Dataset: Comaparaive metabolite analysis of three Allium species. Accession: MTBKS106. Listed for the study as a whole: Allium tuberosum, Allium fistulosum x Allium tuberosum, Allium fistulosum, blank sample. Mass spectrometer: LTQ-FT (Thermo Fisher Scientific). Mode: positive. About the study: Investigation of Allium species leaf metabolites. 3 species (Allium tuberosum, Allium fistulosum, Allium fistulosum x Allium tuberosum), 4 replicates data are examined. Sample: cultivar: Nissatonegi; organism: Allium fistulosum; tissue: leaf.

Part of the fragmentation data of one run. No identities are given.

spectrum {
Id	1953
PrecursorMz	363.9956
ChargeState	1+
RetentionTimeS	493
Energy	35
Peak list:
229.1812 = 8
230.0151 = 8
274.0020 = 25
301.9468 = 18
303.9437 = 14
317.8954 = 18
319.1071 = 7
320.0724 = 100
323.0903 = 8
333.1012 = 8
333.8673 = 12
336.0353 = 11
345.8018 = 41
348.9357 = 10
}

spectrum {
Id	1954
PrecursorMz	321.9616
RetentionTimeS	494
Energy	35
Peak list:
277.9492 = 100
}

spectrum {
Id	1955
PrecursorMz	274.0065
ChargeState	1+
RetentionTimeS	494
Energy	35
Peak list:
135.1560 = 3
185.9866 = 21
202.1539 = 3
203.9666 = 9
211.7837 = 4
214.0311 = 14
228.9322 = 4
230.0182 = 100
231.8906 = 7
234.1653 = 6
234.9292 = 8
248.0182 = 15
258.0691 = 27
260.9914 = 4
}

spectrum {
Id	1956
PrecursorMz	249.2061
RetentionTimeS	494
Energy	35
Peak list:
101.1375 = 4
114.9828 = 33
117.1421 = 12
172.9850 = 100
174.9442 = 8
187.0031 = 2
203.0291 = 3
204.9965 = 6
230.9621 = 9
}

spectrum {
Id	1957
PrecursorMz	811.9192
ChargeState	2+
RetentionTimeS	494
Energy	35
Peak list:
666.2872 = 9
680.2068 = 32
680.9928 = 23
722.8260 = 11
723.4820 = 7
736.9957 = 100
738.0155 = 12
788.3395 = 10
788.9810 = 12
793.8214 = 9
1066.5029 = 6
1164.5199 = 7
1165.5300 = 13
1166.5648 = 6
}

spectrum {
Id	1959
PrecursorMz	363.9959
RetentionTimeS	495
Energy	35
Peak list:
229.2267 = 21
230.0900 = 20
274.0403 = 93
275.8559 = 11
303.3297 = 16
303.9671 = 73
318.0852 = 11
319.1207 = 24
320.0556 = 100
323.0803 = 14
340.9669 = 19
345.3152 = 36
346.0400 = 66
349.1247 = 26
}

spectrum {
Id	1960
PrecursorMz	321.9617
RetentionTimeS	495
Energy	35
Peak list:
277.9469 = 100
}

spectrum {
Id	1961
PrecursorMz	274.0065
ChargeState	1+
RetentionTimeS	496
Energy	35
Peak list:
146.9582 = 5
186.0802 = 22
203.9590 = 14
229.9461 = 100
231.9759 = 16
233.1315 = 7
234.1438 = 7
235.0510 = 6
248.0159 = 13
248.8987 = 4
257.2352 = 10
257.9090 = 27
259.9023 = 5
274.0082 = 4
}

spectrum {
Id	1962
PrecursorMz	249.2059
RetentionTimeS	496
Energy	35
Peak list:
97.1288 = 4
101.0450 = 16
115.0255 = 100
117.1018 = 33
133.1335 = 6
159.0763 = 5
175.1586 = 21
187.1425 = 3
202.9725 = 6
205.0049 = 9
221.1248 = 4
230.9420 = 23
231.8439 = 3
}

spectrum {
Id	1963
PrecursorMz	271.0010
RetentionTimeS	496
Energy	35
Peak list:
147.1461 = 25
173.0112 = 14
197.1654 = 13
211.1253 = 19
215.2457 = 10
225.1060 = 26
227.0411 = 20
229.2504 = 37
230.0478 = 100
243.0971 = 24
252.0464 = 13
253.0642 = 98
253.9608 = 10
254.9378 = 9
}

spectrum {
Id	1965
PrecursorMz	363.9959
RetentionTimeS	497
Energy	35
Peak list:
230.0175 = 17
239.7834 = 17
255.7549 = 20
273.9670 = 50
299.9695 = 14
302.2817 = 13
304.0425 = 43
308.2356 = 11
318.0304 = 18
319.8603 = 100
345.3904 = 37
346.1605 = 17
348.2611 = 16
354.7610 = 20
}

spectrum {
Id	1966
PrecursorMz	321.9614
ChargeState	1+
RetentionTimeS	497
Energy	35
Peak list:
277.9564 = 100
}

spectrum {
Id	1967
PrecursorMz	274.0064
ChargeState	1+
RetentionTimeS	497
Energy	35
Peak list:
109.0386 = 3
132.1122 = 3
149.1295 = 5
175.1764 = 3
185.9417 = 32
203.9965 = 19
229.8896 = 100
232.0632 = 15
233.1137 = 5
234.2384 = 9
234.9932 = 17
248.0944 = 16
254.9264 = 4
257.8000 = 65
}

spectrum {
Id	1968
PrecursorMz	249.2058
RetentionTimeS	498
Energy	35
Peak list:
101.0815 = 5
115.0252 = 34
117.0929 = 15
173.1644 = 100
175.0016 = 7
203.0451 = 3
205.1085 = 4
220.8765 = 3
230.9613 = 9
}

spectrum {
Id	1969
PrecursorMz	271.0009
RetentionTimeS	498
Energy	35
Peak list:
136.0284 = 16
147.1129 = 32
155.1951 = 22
158.1621 = 40
173.0783 = 21
201.1874 = 14
215.2648 = 15
225.1198 = 26
227.0311 = 32
228.9556 = 46
229.8914 = 58
252.2187 = 36
253.0589 = 100
255.1122 = 17
}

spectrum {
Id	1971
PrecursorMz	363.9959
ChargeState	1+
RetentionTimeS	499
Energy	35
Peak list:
158.0720 = 13
230.0988 = 13
251.0237 = 11
274.0882 = 34
291.0634 = 9
292.1365 = 10
301.9665 = 22
304.0574 = 21
317.8239 = 21
320.0775 = 100
322.8514 = 21
345.2985 = 20
346.1375 = 34
356.6525 = 27
}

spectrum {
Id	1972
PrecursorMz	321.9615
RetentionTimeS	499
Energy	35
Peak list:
277.9231 = 100
}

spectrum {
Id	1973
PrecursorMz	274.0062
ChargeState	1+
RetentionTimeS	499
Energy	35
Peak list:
186.0454 = 37
203.0866 = 5
204.0392 = 24
212.0883 = 4
214.0872 = 17
229.9391 = 100
231.9942 = 15
233.1324 = 7
234.8954 = 11
245.0032 = 3
247.9438 = 17
257.2816 = 12
258.0180 = 60
274.0032 = 3
}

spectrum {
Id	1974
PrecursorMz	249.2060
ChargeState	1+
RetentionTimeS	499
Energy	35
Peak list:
101.0365 = 5
115.0125 = 27
117.0157 = 13
159.0207 = 2
173.0096 = 100
174.9923 = 6
186.9742 = 3
203.1259 = 5
205.0961 = 9
221.0125 = 2
231.0097 = 13
}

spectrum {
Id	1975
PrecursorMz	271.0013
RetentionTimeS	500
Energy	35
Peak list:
147.1276 = 27
161.1854 = 9
173.1543 = 22
197.1873 = 9
211.2184 = 21
225.1372 = 15
226.1796 = 12
227.0510 = 12
230.0366 = 54
239.0056 = 9
243.2094 = 9
252.2131 = 23
253.0563 = 100
255.0541 = 18
}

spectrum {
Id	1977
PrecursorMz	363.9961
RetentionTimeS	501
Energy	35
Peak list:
230.2231 = 12
255.9295 = 24
273.9789 = 38
289.8592 = 20
292.1888 = 8
302.1381 = 10
304.0330 = 23
305.3639 = 9
317.9695 = 13
319.9478 = 100
322.3326 = 10
327.7119 = 11
335.1277 = 10
346.1080 = 22
}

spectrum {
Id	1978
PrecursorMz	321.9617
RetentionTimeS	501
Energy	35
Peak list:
277.9855 = 100
}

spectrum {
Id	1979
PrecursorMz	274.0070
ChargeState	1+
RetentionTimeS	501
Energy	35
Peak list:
137.0894 = 4
185.9955 = 35
201.1931 = 6
203.9879 = 19
204.9635 = 4
211.9639 = 7
213.9706 = 11
217.1438 = 4
229.9849 = 100
231.8037 = 8
235.0232 = 6
248.0164 = 9
257.2615 = 19
257.9485 = 41
}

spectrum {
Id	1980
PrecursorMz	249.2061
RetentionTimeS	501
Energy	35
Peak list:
101.0406 = 6
115.0141 = 36
117.1369 = 14
132.9688 = 2
172.9895 = 100
175.0004 = 8
202.9533 = 5
205.0398 = 7
220.9661 = 4
230.9613 = 11
}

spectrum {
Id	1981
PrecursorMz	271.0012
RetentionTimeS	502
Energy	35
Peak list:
147.0836 = 37
169.1561 = 11
175.1498 = 10
200.0459 = 8
211.1853 = 21
215.2656 = 11
225.0970 = 23
227.0582 = 19
229.0172 = 34
230.0043 = 100
235.1005 = 16
242.9915 = 12
253.3160 = 91
255.1150 = 13
}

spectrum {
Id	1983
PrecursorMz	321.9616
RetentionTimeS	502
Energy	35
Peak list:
277.9697 = 100
}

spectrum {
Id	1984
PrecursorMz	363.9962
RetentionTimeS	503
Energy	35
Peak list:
214.0077 = 6
229.9980 = 5
255.9926 = 11
258.9825 = 5
259.9034 = 6
273.9416 = 28
302.2304 = 8
303.9127 = 18
317.8921 = 5
320.0417 = 100
322.9135 = 7
332.2269 = 5
333.7505 = 7
345.9795 = 24
}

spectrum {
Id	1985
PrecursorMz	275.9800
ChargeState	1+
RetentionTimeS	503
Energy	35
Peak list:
147.1572 = 6
186.0414 = 39
203.9395 = 20
213.8914 = 12
229.2464 = 13
230.0168 = 100
231.9411 = 5
234.9922 = 15
248.0036 = 8
252.9686 = 4
257.3051 = 24
257.9638 = 42
261.1149 = 6
266.1616 = 5
}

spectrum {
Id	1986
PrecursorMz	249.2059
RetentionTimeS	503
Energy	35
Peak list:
101.0178 = 5
115.0247 = 31
117.1020 = 10
173.0957 = 100
175.0264 = 7
203.0981 = 3
205.1080 = 4
231.0340 = 9
}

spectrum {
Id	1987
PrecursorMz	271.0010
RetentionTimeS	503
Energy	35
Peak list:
109.0611 = 12
175.1320 = 14
211.2292 = 21
214.9948 = 15
225.0811 = 31
227.0592 = 33
229.1939 = 38
230.0288 = 87
234.2475 = 12
235.2236 = 12
243.2104 = 14
252.2731 = 36
253.1671 = 100
255.0668 = 16
}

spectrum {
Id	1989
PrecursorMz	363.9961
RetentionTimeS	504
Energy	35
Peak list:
213.2283 = 10
214.0965 = 11
230.0926 = 13
255.9468 = 16
273.8946 = 32
277.2544 = 14
301.7576 = 14
303.9539 = 25
318.1330 = 23
319.9698 = 100
323.0285 = 14
345.2980 = 11
346.1203 = 45
347.6612 = 18
}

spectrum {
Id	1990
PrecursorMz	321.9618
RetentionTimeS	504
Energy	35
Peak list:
277.9324 = 100
}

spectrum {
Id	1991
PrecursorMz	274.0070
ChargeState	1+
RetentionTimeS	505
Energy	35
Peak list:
177.1282 = 3
181.8684 = 4
185.8964 = 30
203.9419 = 18
205.2206 = 3
213.9756 = 5
219.9250 = 4
230.0509 = 100
232.0542 = 7
233.0568 = 4
234.9281 = 13
239.9352 = 4
248.0214 = 15
258.0441 = 31
}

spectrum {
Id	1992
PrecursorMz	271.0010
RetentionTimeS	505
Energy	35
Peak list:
147.1635 = 30
155.1742 = 9
158.1333 = 8
190.8739 = 9
197.2094 = 8
211.2424 = 16
227.1105 = 17
229.2406 = 51
230.0457 = 81
234.9818 = 12
242.2262 = 8
243.2271 = 12
253.0869 = 100
262.0350 = 23
}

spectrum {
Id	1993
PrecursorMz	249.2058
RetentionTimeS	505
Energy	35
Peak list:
86.1203 = 2
115.0346 = 31
117.0616 = 14
173.0093 = 100
175.0603 = 8
187.0722 = 2
193.2015 = 2
203.0613 = 4
205.0285 = 4
230.9305 = 11
}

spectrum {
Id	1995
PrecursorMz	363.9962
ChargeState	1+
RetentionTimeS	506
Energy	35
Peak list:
127.1177 = 5
229.1546 = 5
230.0559 = 13
256.0709 = 7
274.0011 = 26
289.2234 = 5
290.1146 = 6
301.9626 = 16
303.9234 = 26
318.2985 = 5
320.0359 = 100
333.9133 = 13
346.2180 = 36
348.9645 = 10
}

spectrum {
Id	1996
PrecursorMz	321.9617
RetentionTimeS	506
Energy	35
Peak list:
277.9877 = 100
}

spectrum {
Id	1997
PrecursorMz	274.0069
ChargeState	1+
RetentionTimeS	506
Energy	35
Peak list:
173.1743 = 6
176.9429 = 4
179.0918 = 4
186.0225 = 37
204.0720 = 28
212.1394 = 8
214.1298 = 8
216.0021 = 4
229.8847 = 100
232.0553 = 6
234.9407 = 10
246.0979 = 3
247.9254 = 5
257.9481 = 33
}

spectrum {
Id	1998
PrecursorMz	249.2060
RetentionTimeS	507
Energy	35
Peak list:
100.9962 = 5
115.0675 = 33
117.0889 = 14
173.0457 = 100
175.0501 = 8
187.0553 = 2
203.0243 = 2
205.1176 = 5
230.9040 = 8
}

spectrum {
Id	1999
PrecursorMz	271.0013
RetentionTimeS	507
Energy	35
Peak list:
137.1320 = 8
147.1064 = 29
173.0698 = 10
175.1508 = 8
211.1167 = 18
225.1564 = 6
227.1150 = 12
229.0873 = 25
230.0136 = 100
242.8711 = 7
247.9411 = 7
252.2938 = 22
253.1236 = 68
255.0596 = 10
}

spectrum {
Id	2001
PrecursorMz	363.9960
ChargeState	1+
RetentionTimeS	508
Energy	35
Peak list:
230.2356 = 6
231.7608 = 9
255.9393 = 7
274.0268 = 56
302.0289 = 13
303.8431 = 22
308.2765 = 6
318.1007 = 23
319.9388 = 100
333.8192 = 16
345.3701 = 16
346.1059 = 18
350.0552 = 8
355.0424 = 8
}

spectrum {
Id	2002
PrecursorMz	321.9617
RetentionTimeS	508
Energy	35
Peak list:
277.8966 = 100
}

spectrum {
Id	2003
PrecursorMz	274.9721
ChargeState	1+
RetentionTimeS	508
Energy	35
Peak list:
107.1097 = 5
123.0616 = 4
136.9689 = 4
186.0137 = 28
203.9609 = 24
214.1310 = 9
215.1831 = 3
216.9668 = 5
229.9835 = 100
231.9548 = 9
234.0870 = 5
235.0352 = 13
247.8569 = 14
248.9298 = 3
}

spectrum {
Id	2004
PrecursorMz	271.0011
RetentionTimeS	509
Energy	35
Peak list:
147.1846 = 35
155.1931 = 7
172.8060 = 10
175.1625 = 9
191.0768 = 6
201.1377 = 6
211.2566 = 16
225.1856 = 7
226.9533 = 21
229.7718 = 100
243.0325 = 10
253.1332 = 78
255.1049 = 9
261.9942 = 10
}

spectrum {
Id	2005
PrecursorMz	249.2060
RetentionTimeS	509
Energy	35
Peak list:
101.0235 = 7
114.9816 = 36
117.1004 = 14
133.0453 = 3
173.1511 = 100
175.0087 = 10
204.9562 = 2
230.9872 = 10
}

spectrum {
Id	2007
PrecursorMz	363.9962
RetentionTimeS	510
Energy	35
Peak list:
230.1123 = 14
258.0575 = 21
274.0638 = 58
303.9094 = 27
315.9441 = 23
317.7641 = 37
320.1844 = 100
322.9381 = 15
335.1014 = 18
341.3805 = 13
345.1042 = 33
346.0751 = 75
348.9826 = 26
350.3830 = 18
}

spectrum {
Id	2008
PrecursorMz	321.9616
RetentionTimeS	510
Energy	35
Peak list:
277.9464 = 100
}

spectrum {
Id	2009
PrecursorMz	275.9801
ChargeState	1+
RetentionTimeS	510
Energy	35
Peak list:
107.1163 = 5
151.1824 = 5
185.9499 = 44
204.0409 = 17
214.2718 = 5
217.1077 = 8
229.8151 = 100
231.8364 = 20
234.1361 = 10
235.0236 = 6
248.2802 = 14
258.0182 = 55
259.9612 = 6
261.1997 = 7
}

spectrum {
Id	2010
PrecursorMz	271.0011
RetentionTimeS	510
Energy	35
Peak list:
137.1255 = 4
147.0411 = 19
173.0715 = 8
211.0884 = 13
215.2509 = 7
225.0119 = 6
227.0615 = 18
228.2781 = 7
229.1717 = 18
230.0447 = 100
242.9401 = 5
252.2836 = 11
253.1709 = 69
255.2349 = 10
}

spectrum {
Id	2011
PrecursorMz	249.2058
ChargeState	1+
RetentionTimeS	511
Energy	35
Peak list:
100.9966 = 7
115.1197 = 35
117.1040 = 12
159.1357 = 4
173.1873 = 100
175.0658 = 14
186.9382 = 3
193.1362 = 4
203.0380 = 5
204.9705 = 12
206.0738 = 2
208.0651 = 2
220.8867 = 4
230.9809 = 20
}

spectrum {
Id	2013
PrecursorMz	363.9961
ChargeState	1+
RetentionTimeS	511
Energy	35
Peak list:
213.9343 = 9
230.0289 = 28
273.9461 = 55
277.0633 = 10
302.0583 = 13
303.9429 = 25
316.0437 = 15
316.9363 = 9
318.0053 = 14
319.9902 = 100
334.2663 = 9
345.1795 = 15
345.9488 = 26
348.9169 = 13
}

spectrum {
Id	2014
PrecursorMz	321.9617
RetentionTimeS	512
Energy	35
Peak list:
277.9648 = 100
}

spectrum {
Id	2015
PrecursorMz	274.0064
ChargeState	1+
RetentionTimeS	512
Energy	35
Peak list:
178.0091 = 4
186.0154 = 27
204.0331 = 17
213.9994 = 12
229.9295 = 100
232.0671 = 16
233.0103 = 12
233.9333 = 11
234.8840 = 13
248.0966 = 28
252.8350 = 4
257.1773 = 36
257.9759 = 45
260.9727 = 4
}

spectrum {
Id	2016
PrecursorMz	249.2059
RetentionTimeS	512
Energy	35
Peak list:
114.9903 = 36
117.1014 = 11
133.0463 = 3
159.1150 = 2
173.1382 = 100
174.9548 = 8
193.1186 = 3
203.0142 = 3
205.0756 = 7
231.0264 = 12
}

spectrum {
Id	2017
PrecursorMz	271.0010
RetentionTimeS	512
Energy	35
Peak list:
147.1553 = 24
173.0995 = 12
188.8816 = 8
211.1833 = 22
215.2141 = 9
225.0631 = 21
227.1349 = 21
228.2610 = 10
229.2401 = 34
230.0813 = 52
242.9852 = 11
250.8814 = 8
252.1512 = 29
253.2416 = 100
}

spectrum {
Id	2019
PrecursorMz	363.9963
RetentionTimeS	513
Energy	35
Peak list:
230.0536 = 10
248.2273 = 10
258.0957 = 10
260.0854 = 11
273.9737 = 47
300.9402 = 18
301.8515 = 9
304.0191 = 37
318.1180 = 34
320.0857 = 100
320.9862 = 11
334.0058 = 14
346.0118 = 69
355.2044 = 16
}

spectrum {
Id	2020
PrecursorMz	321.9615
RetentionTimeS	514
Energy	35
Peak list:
277.9426 = 100
}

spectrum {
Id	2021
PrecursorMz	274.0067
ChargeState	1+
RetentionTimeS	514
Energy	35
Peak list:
147.0943 = 5
186.0473 = 24
189.2366 = 8
203.8898 = 14
213.9158 = 7
219.8647 = 6
229.9517 = 100
231.9126 = 31
233.0919 = 6
234.9873 = 26
248.2079 = 17
252.8177 = 5
257.2401 = 16
258.0804 = 61
}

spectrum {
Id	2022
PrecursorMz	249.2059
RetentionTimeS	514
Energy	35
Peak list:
114.9766 = 31
117.0595 = 12
173.0470 = 100
175.0407 = 8
202.8329 = 4
205.0858 = 7
231.0672 = 11
}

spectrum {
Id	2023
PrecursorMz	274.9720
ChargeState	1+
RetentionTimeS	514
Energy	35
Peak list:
184.8074 = 22
188.0833 = 19
203.0529 = 24
215.2618 = 17
217.0851 = 17
219.0747 = 16
229.0377 = 62
230.9560 = 24
233.1380 = 24
233.8475 = 90
252.1439 = 21
254.7523 = 27
257.0675 = 100
265.1020 = 16
}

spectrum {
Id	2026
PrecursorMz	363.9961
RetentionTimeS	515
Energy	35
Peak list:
229.2087 = 10
230.1881 = 7
272.0822 = 8
273.9936 = 28
277.9245 = 10
299.7652 = 8
302.0258 = 25
303.8094 = 10
307.0711 = 8
318.0074 = 7
319.9326 = 100
327.8405 = 7
333.7422 = 10
335.0842 = 8
}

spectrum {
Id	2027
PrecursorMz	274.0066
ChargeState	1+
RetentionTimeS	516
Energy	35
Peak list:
165.1558 = 15
186.0025 = 28
187.0519 = 5
201.1297 = 3
204.0336 = 21
214.1071 = 11
229.9607 = 100
231.2373 = 10
231.9820 = 13
234.8556 = 19
246.1005 = 4
247.2793 = 4
248.1454 = 18
252.9945 = 3
}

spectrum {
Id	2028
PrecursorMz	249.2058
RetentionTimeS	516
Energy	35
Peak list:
101.1258 = 7
115.0055 = 32
117.0258 = 12
173.0186 = 100
175.0800 = 9
205.1143 = 3
231.0661 = 11
}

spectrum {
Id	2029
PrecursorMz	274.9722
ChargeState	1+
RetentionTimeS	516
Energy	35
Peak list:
95.0571 = 9
173.0363 = 11
185.0467 = 41
188.0033 = 22
205.1183 = 9
229.0285 = 55
231.1529 = 10
233.9154 = 100
246.9970 = 21
251.9095 = 12
253.9567 = 9
257.2033 = 61
258.7158 = 10
266.2549 = 10
}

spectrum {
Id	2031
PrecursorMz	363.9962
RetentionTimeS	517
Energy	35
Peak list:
150.8714 = 6
201.2496 = 4
255.9809 = 5
273.3212 = 6
273.9601 = 41
291.8183 = 6
303.0999 = 4
303.7872 = 17
316.1612 = 6
319.9563 = 100
331.6826 = 4
346.0526 = 26
346.7230 = 5
348.9292 = 20
}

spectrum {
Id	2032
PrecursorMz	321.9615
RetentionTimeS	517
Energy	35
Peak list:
277.9186 = 100
}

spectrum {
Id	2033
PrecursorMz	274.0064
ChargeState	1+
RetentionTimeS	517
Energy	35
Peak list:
186.0321 = 20
198.9740 = 5
203.8635 = 15
211.9632 = 6
214.1517 = 12
229.0345 = 8
230.0117 = 100
232.0796 = 17
233.9788 = 5
234.9851 = 16
247.9051 = 17
248.9644 = 5
258.1221 = 32
259.8351 = 6
}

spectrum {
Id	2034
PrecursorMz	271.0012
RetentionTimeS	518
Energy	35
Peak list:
147.1915 = 41
185.9551 = 15
189.1751 = 9
190.9176 = 15
211.1898 = 19
225.0505 = 36
227.1027 = 21
229.2004 = 40
230.0544 = 100
235.2116 = 15
243.0614 = 15
252.1457 = 15
253.1698 = 94
255.0688 = 9
}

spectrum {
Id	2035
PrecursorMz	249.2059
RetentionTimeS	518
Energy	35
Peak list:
101.1046 = 6
114.9790 = 30
117.0797 = 13
173.0956 = 100
175.0393 = 7
203.1573 = 3
204.9829 = 4
231.0047 = 9
}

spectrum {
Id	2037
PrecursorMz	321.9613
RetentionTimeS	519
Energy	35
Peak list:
277.9890 = 100
}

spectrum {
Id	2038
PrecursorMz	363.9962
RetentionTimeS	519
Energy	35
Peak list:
199.8961 = 9
229.9361 = 17
273.9121 = 31
298.0788 = 10
301.9643 = 18
304.0010 = 24
307.3052 = 20
315.9850 = 10
319.9940 = 100
323.0280 = 16
335.8221 = 10
345.3669 = 13
346.1109 = 20
349.9204 = 14
}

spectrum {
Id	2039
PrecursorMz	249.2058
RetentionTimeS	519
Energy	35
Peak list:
115.0970 = 33
117.1462 = 12
133.0322 = 2
173.1425 = 100
175.1064 = 8
203.0641 = 3
204.9797 = 5
230.9592 = 11
}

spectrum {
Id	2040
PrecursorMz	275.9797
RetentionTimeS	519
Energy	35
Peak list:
107.1157 = 7
147.1400 = 9
186.0903 = 39
204.0048 = 31
206.8757 = 8
209.1398 = 7
229.2917 = 11
230.0298 = 100
231.9297 = 8
235.0717 = 30
248.0370 = 20
252.9831 = 16
257.3018 = 50
258.0628 = 45
}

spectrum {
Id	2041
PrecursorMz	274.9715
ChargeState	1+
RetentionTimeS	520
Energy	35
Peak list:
137.1343 = 16
173.2260 = 13
179.2137 = 9
185.1198 = 13
188.0147 = 18
190.1730 = 23
203.0199 = 17
228.9403 = 28
230.1740 = 14
231.0500 = 11
233.8354 = 100
247.0623 = 29
257.2249 = 71
259.9104 = 13
}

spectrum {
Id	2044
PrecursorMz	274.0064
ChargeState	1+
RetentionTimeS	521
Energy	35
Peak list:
151.1222 = 6
177.0157 = 5
185.9704 = 36
202.9608 = 9
203.9302 = 30
210.2439 = 7
214.1021 = 8
229.9204 = 100
231.9856 = 9
233.0167 = 11
233.9744 = 22
234.9849 = 22
248.2157 = 6
267.1791 = 8
}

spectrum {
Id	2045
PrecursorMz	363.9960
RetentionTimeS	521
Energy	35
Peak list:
183.1973 = 9
229.9807 = 9
253.2051 = 15
274.0280 = 22
296.1700 = 13
300.1381 = 18
302.0091 = 22
303.9290 = 17
317.8512 = 21
320.0016 = 71
323.1164 = 8
336.1209 = 11
345.9948 = 100
349.0542 = 23
}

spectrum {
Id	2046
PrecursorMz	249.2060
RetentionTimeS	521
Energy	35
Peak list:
86.0924 = 4
101.0778 = 9
115.0312 = 36
117.0958 = 12
159.0923 = 3
173.0485 = 100
175.0806 = 8
187.0600 = 3
203.0648 = 3
205.0850 = 11
220.9641 = 3
231.0347 = 14
}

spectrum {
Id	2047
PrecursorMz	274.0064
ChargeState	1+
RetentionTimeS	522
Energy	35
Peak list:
149.0971 = 32
171.0678 = 34
189.0652 = 48
201.1935 = 37
211.9342 = 32
217.1912 = 38
218.1230 = 28
228.1302 = 41
230.0096 = 36
233.1594 = 31
246.0738 = 57
250.9123 = 52
255.2621 = 72
256.0331 = 100
}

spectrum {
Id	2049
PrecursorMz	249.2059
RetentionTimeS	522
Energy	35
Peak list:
101.0019 = 4
115.0636 = 30
117.0386 = 13
173.0801 = 100
174.8811 = 8
191.1131 = 2
202.9374 = 2
205.0950 = 6
231.0290 = 8
}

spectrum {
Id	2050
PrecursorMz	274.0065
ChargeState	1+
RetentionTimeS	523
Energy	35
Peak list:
125.1317 = 8
186.1380 = 45
201.9226 = 7
203.1838 = 18
204.0529 = 27
211.9308 = 8
230.0361 = 100
231.8118 = 22
233.1026 = 13
234.9763 = 26
247.8812 = 27
248.8270 = 18
258.0844 = 49
261.1276 = 22
}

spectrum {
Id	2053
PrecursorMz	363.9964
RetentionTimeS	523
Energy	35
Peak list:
208.8895 = 25
247.0533 = 21
248.8171 = 24
256.0648 = 27
274.0863 = 100
301.9440 = 47
303.9242 = 77
308.2808 = 24
318.1816 = 51
319.9872 = 94
323.1346 = 28
331.7183 = 26
347.1938 = 21
349.0048 = 33
}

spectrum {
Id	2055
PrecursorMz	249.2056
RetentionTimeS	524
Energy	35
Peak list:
101.1269 = 6
117.0609 = 13
133.0708 = 2
173.0968 = 100
175.0659 = 8
187.1198 = 2
202.9401 = 7
205.0703 = 10
208.0175 = 3
220.9895 = 3
222.9631 = 3
231.0378 = 13
}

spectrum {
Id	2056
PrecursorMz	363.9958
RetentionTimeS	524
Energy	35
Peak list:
181.2038 = 20
232.9756 = 16
255.8484 = 15
273.9991 = 54
301.9213 = 30
304.0919 = 35
316.1031 = 19
317.8650 = 88
320.0303 = 100
321.0985 = 20
344.6682 = 28
345.9561 = 40
347.8658 = 18
362.1995 = 12
}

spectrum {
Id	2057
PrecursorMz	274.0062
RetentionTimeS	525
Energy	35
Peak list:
189.0843 = 34
201.0801 = 33
201.8535 = 21
203.1297 = 95
210.0093 = 28
217.1836 = 56
227.8898 = 33
229.1188 = 32
230.0493 = 34
230.9896 = 32
232.9503 = 40
246.2230 = 24
255.1575 = 100
256.0074 = 67
}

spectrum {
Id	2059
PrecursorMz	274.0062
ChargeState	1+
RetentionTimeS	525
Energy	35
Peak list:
111.0747 = 12
163.1149 = 16
165.1152 = 12
185.1521 = 21
189.2037 = 20
190.0842 = 24
204.2328 = 10
229.0140 = 61
230.7829 = 28
233.8850 = 100
247.0439 = 42
256.2445 = 37
257.2007 = 99
266.2088 = 11
}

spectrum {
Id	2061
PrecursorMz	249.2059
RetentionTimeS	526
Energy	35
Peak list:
101.0523 = 6
115.0483 = 31
117.0872 = 13
173.0921 = 100
174.9955 = 7
205.0012 = 4
231.0784 = 10
}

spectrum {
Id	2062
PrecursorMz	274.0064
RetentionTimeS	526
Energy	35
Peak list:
135.1248 = 26
190.1031 = 16
210.0255 = 40
214.2360 = 12
216.0088 = 13
217.2169 = 55
228.0183 = 15
230.1960 = 36
232.9516 = 28
246.0492 = 45
251.1548 = 17
252.9512 = 13
255.1920 = 100
256.1530 = 44
}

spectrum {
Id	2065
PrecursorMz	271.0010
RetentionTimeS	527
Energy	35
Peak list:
158.0708 = 39
173.0796 = 26
200.1057 = 12
200.8932 = 14
211.1970 = 27
213.0046 = 16
225.0303 = 29
226.9276 = 48
230.0316 = 57
247.8353 = 14
252.2505 = 78
253.0821 = 100
254.1824 = 23
255.0067 = 30
}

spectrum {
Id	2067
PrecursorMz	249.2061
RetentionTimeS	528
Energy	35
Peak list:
101.0458 = 6
115.0673 = 29
117.1478 = 9
132.9471 = 3
159.0443 = 3
173.0008 = 100
174.9701 = 9
192.9889 = 3
203.0576 = 9
204.9408 = 14
221.0993 = 4
223.0164 = 3
230.9751 = 18
232.8535 = 4
}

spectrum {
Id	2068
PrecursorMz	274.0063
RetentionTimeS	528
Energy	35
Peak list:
187.0990 = 11
189.2162 = 25
199.2543 = 16
202.1906 = 22
203.2093 = 25
212.0356 = 13
228.0878 = 20
229.8651 = 28
231.2182 = 16
232.9254 = 47
246.1141 = 25
250.8107 = 14
255.1711 = 33
256.2171 = 100
}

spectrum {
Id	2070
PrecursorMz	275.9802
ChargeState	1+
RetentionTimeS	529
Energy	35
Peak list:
165.2057 = 14
186.0132 = 16
202.8447 = 15
203.9670 = 29
229.9925 = 100
232.1413 = 9
233.0930 = 17
234.2497 = 20
234.9854 = 37
248.0643 = 31
252.7629 = 8
258.1143 = 38
261.0971 = 10
273.9861 = 13
}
